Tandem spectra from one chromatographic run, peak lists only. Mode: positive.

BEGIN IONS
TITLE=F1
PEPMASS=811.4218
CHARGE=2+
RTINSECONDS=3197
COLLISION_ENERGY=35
666.2383 12
667.0252 5
680.2923 45
681.0163 19
722.8725 11
723.6024 5
728.1857 5
736.7939 100
737.4847 33
788.5866 24
793.3478 4
794.0781 8
1066.4773 7
1164.5934 8
1165.5170 21
1166.5859 6
1221.4739 5
1222.5692 8
END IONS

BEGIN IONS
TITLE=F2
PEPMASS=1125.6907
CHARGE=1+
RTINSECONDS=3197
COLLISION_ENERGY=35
995.6040 4
996.5811 7
1066.5808 65
1067.6169 100
1106.6531 12
1107.6367 26
END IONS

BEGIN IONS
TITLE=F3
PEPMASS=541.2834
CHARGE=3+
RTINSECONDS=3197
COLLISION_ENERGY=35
327.1801 8
491.3414 11
497.9136 4
509.7145 9
523.0845 4
525.6575 6
680.0595 5
736.4987 100
END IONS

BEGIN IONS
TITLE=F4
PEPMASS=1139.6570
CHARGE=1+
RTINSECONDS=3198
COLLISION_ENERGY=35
1010.5596 4
1081.5850 100
1121.5774 43
END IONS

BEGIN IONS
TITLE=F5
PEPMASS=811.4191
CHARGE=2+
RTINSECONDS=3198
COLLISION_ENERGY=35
666.6110 19
680.2153 54
681.0045 15
722.9003 12
728.5668 5
736.7711 100
737.4946 32
788.2715 13
788.9312 10
793.5516 12
802.1413 5
1066.5397 6
1164.5544 9
1165.5377 17
1166.5505 5
1222.5637 8
END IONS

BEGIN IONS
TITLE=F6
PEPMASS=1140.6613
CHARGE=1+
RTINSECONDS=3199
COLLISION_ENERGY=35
1010.5347 4
1081.5808 100
1082.5675 74
1121.5669 36
1122.5682 28
END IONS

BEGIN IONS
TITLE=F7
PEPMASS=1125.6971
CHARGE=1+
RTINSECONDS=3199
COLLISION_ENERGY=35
995.6003 4
996.6895 7
1039.6431 4
1066.1151 13
1066.8844 51
1067.6736 100
1097.5962 5
1106.6691 8
1107.6569 30
END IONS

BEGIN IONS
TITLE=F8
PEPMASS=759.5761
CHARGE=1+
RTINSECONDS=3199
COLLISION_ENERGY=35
281.1791 72
286.7832 14
320.3827 17
430.1825 18
448.1074 26
467.2614 22
478.3184 24
479.3278 18
496.3073 22
503.0031 43
505.1376 24
553.3007 80
553.9057 100
588.5010 34
594.0536 17
599.7305 19
618.3821 15
619.3175 14
636.0405 27
638.3027 29
641.2990 37
647.5275 17
665.3774 16
685.6008 14
712.3084 20
713.2628 17
713.9100 40
742.6248 16
END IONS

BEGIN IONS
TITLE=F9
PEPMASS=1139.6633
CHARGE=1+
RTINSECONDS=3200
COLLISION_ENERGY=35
1010.5909 5
1081.5452 100
1121.5668 35
END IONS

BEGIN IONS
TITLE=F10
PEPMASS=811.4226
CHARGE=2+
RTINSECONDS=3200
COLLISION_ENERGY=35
666.2076 12
680.2125 52
681.0441 16
722.8289 11
736.7470 100
737.4739 36
788.3873 19
789.2020 9
793.7043 11
995.5023 4
1066.4590 9
1164.5779 8
1165.5276 17
1166.4604 8
1222.5398 7
END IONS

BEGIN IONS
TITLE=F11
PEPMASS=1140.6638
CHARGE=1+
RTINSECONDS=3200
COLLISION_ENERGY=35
1081.5889 51
1082.5562 100
1121.5920 18
1122.5535 41
END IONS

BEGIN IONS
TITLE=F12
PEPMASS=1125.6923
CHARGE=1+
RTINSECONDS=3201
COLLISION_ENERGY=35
995.6663 6
996.6029 5
1065.6667 7
1066.5975 100
1067.5920 88
1106.6091 23
1107.5796 24
END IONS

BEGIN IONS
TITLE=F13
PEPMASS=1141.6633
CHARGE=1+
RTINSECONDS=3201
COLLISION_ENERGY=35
1011.6233 4
1082.0144 17
1082.7832 100
1083.6594 87
1122.5715 40
1123.5746 42
END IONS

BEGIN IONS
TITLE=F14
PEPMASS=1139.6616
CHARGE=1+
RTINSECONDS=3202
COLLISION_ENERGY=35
1010.4915 5
1081.5394 100
1121.5521 38
END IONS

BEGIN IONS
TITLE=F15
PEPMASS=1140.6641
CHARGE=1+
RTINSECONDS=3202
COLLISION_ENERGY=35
1011.5142 4
1081.5726 48
1082.6228 100
1121.6124 19
1122.5836 39
END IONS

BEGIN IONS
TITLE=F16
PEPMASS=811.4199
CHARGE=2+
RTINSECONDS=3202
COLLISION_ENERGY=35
666.2657 13
667.0039 7
680.3690 62
681.4432 4
722.9061 13
728.1010 7
736.7524 100
737.5168 27
788.4583 27
793.5076 8
802.1057 7
1066.4905 8
1164.3788 10
1165.4902 18
1166.5496 7
1221.6205 4
1222.5366 7
END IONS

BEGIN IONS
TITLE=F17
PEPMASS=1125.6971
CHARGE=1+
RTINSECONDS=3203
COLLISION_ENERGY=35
995.6263 5
996.6021 7
1066.5688 77
1067.6185 100
1097.6667 4
1106.5636 16
1107.5718 27
END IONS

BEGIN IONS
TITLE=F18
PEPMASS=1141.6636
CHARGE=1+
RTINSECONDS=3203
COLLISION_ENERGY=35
1082.0443 19
1082.7802 100
1083.6416 74
1122.6238 34
1123.5757 40
END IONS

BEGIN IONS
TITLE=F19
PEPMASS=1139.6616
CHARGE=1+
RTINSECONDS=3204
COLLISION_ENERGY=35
1010.5367 5
1081.5918 100
1121.5706 40
END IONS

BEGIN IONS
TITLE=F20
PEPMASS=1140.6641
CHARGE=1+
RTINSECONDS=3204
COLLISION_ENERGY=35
1081.6036 100
1082.5918 83
1121.5887 36
1122.6038 36
END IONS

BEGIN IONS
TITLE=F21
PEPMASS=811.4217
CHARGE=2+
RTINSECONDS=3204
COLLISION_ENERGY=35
666.4800 14
680.2447 48
681.0109 18
722.8496 13
723.5911 5
736.7618 100
737.4560 33
788.3996 16
789.0626 8
793.2878 6
794.0546 7
1066.4565 6
1164.5549 7
1165.5095 21
1166.5549 7
1222.5531 7
END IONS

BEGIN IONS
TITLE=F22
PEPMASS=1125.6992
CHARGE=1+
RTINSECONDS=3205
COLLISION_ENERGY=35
995.6470 6
996.7192 6
1066.5874 100
1067.6328 83
1106.6719 23
1107.6334 22
END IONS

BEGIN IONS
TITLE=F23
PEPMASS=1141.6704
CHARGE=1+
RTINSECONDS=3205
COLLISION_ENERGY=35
1011.4924 4
1081.8514 13
1082.6158 90
1083.5831 100
1122.5885 39
1123.6216 41
END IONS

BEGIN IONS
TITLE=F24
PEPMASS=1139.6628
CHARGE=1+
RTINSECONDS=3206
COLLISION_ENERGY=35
1010.6338 4
1081.5620 100
1121.5874 40
END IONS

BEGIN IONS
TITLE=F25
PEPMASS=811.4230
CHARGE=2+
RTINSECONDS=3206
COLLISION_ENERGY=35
666.2401 11
666.9559 5
679.8217 11
680.4532 49
722.8210 12
728.0473 5
736.4473 22
737.0546 100
788.4833 22
793.6219 10
802.1854 5
1065.4385 4
1066.5038 6
1164.5234 9
1165.5509 19
1166.5261 6
1222.4771 9
END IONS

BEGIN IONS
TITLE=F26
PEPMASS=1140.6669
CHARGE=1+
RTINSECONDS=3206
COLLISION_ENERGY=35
1011.5496 4
1081.5677 45
1082.5598 100
1121.7299 22
1122.6091 35
END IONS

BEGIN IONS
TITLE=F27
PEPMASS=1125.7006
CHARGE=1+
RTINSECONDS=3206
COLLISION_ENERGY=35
995.6313 6
996.6234 5
1066.6340 100
1067.6284 76
1106.6685 21
1107.6141 19
END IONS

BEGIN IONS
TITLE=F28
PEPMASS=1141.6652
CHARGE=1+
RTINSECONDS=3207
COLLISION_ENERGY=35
1011.6016 5
1081.7527 9
1082.6460 100
1083.5851 81
1122.5640 39
1123.5879 34
END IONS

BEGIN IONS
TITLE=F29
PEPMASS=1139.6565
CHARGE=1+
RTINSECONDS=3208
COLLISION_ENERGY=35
1081.5552 100
1121.6046 39
END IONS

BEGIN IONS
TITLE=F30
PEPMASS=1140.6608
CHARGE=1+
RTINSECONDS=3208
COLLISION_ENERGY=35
1081.6160 66
1082.5923 100
1121.5830 21
1122.5717 41
END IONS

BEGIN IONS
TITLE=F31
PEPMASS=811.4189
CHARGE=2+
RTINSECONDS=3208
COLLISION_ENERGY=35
666.4097 16
680.2439 47
680.9808 15
722.8460 13
728.2023 6
736.7681 100
737.4770 39
788.3687 15
789.0854 13
793.7150 6
995.3810 6
1066.4523 8
1067.3660 4
1164.5327 8
1165.4720 21
1166.5065 5
1222.5651 10
END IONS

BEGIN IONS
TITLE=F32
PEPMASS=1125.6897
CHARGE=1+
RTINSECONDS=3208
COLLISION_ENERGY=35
995.6520 5
996.6609 4
1066.5647 100
1067.5869 73
1106.6196 23
1107.6361 21
END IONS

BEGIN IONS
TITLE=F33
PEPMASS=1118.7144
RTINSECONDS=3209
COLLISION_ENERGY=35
430.3067 34
547.2825 12
607.2545 45
630.1989 20
802.0424 68
809.2670 15
861.5785 59
864.1383 100
909.7943 13
962.3898 85
978.0271 19
990.0811 35
994.6758 13
1058.5789 37
1059.4746 10
1086.2181 27
1091.5483 45
END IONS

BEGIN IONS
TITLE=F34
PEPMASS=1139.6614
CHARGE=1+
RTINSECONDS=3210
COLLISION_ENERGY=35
1081.5348 100
1121.5962 38
END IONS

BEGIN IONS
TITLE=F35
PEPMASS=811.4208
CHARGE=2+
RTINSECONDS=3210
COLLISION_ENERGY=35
666.2054 11
667.0302 6
680.2585 55
681.0626 15
722.7779 10
723.5045 5
728.3102 6
736.8170 100
737.5680 25
788.2941 18
788.9996 8
793.7531 12
802.0632 4
1065.6394 5
1066.5259 6
1164.4725 7
1165.5170 19
1166.5190 7
1222.5582 8
END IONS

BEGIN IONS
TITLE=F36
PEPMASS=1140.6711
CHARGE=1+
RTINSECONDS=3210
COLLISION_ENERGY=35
1010.5068 4
1081.5906 100
1082.5798 76
1121.6382 38
1122.6005 31
END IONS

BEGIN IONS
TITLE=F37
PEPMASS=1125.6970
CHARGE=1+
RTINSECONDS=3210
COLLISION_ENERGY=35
996.6339 7
1039.5830 4
1066.8253 35
1067.6312 100
1097.7517 4
1106.7235 4
1107.6501 28
END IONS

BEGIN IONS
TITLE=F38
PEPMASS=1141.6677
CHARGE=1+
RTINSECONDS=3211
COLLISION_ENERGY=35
1011.5974 5
1082.5631 100
1083.5823 86
1122.5819 35
1123.5649 34
END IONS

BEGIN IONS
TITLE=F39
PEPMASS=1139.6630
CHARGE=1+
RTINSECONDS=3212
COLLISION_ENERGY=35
1010.5928 6
1081.5183 100
1121.5797 37
END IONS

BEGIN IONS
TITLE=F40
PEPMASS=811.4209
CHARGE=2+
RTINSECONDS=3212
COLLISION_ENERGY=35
666.1772 9
666.9354 6
680.2596 46
680.9948 14
722.7792 9
723.4966 5
728.2436 6
736.9417 100
737.8859 6
788.2973 13
789.1080 6
793.6016 8
1066.4984 8
1164.4885 7
1165.5334 17
1166.5538 6
1222.5457 5
END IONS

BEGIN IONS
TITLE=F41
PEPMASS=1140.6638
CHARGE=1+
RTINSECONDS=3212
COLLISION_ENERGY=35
1010.5481 5
1081.6125 100
1082.5746 96
1121.6121 39
1122.5903 40
END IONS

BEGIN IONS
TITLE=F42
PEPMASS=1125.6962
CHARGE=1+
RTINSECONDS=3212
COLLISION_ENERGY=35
995.5857 8
996.5659 8
1065.9110 16
1066.6506 97
1067.5906 100
1106.6555 26
1107.6104 25
END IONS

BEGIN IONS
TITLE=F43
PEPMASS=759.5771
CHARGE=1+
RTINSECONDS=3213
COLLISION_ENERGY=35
260.2790 20
281.1128 50
281.9468 33
319.2593 18
325.0740 25
335.2723 22
340.8726 22
351.1302 28
423.8549 68
428.8685 33
475.3578 21
478.3879 63
497.4352 27
499.1602 38
502.4285 100
503.5192 84
515.4775 19
531.6740 80
553.7275 51
575.7259 22
576.3693 21
600.5184 35
618.7546 23
631.1993 48
699.7768 28
740.6874 65
741.7608 77
742.6364 39
END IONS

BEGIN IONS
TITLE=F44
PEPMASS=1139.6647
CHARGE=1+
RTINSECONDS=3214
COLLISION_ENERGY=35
1010.4617 4
1081.5577 100
1121.5605 40
END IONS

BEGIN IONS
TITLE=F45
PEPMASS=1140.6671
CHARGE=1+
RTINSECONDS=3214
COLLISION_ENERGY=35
1081.6255 71
1082.5995 100
1121.6326 25
1122.5798 40
END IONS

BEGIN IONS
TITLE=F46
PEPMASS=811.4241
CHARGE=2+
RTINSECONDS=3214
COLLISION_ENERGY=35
666.2214 14
666.9783 5
680.2214 54
680.9827 17
722.7982 13
723.4658 5
728.1953 6
736.7650 100
737.4951 35
788.3350 20
789.0045 11
793.5861 15
1066.4158 7
1164.4572 9
1165.5031 21
1166.5906 6
1222.5557 11
END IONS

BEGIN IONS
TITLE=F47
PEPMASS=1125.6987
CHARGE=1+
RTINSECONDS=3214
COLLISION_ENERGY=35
996.6945 8
1066.5453 44
1067.5918 100
1097.6997 4
1106.6512 9
1107.6569 28
END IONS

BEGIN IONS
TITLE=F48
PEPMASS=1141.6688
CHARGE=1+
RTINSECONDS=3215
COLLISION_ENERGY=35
1012.6316 4
1081.7031 7
1082.7278 70
1083.6133 100
1122.5431 22
1123.5389 49
END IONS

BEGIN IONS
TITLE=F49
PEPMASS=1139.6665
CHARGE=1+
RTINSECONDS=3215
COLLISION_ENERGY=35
1081.5779 100
1082.7367 4
1121.5687 40
END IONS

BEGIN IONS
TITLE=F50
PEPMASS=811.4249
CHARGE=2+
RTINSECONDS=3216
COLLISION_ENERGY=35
666.1788 12
680.2307 55
680.9914 19
722.7742 12
723.5020 6
728.4739 5
736.7662 100
737.4816 33
788.4019 19
789.0608 7
793.5540 10
802.3171 4
1066.4954 9
1164.6348 8
1165.5608 17
1166.5073 7
1222.5525 8
1223.4626 4
END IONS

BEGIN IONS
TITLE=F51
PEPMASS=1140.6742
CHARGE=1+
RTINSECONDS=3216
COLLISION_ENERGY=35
1011.6083 4
1081.5969 68
1082.6104 100
1121.6996 28
1122.6116 39
END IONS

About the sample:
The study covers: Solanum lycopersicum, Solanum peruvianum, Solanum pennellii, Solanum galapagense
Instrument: LTQ-FT (Thermo Fisher Scientific)
Run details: tissue: fruit; organism: Solanum pimpinellifolium; cultivar: LA1589
Dataset: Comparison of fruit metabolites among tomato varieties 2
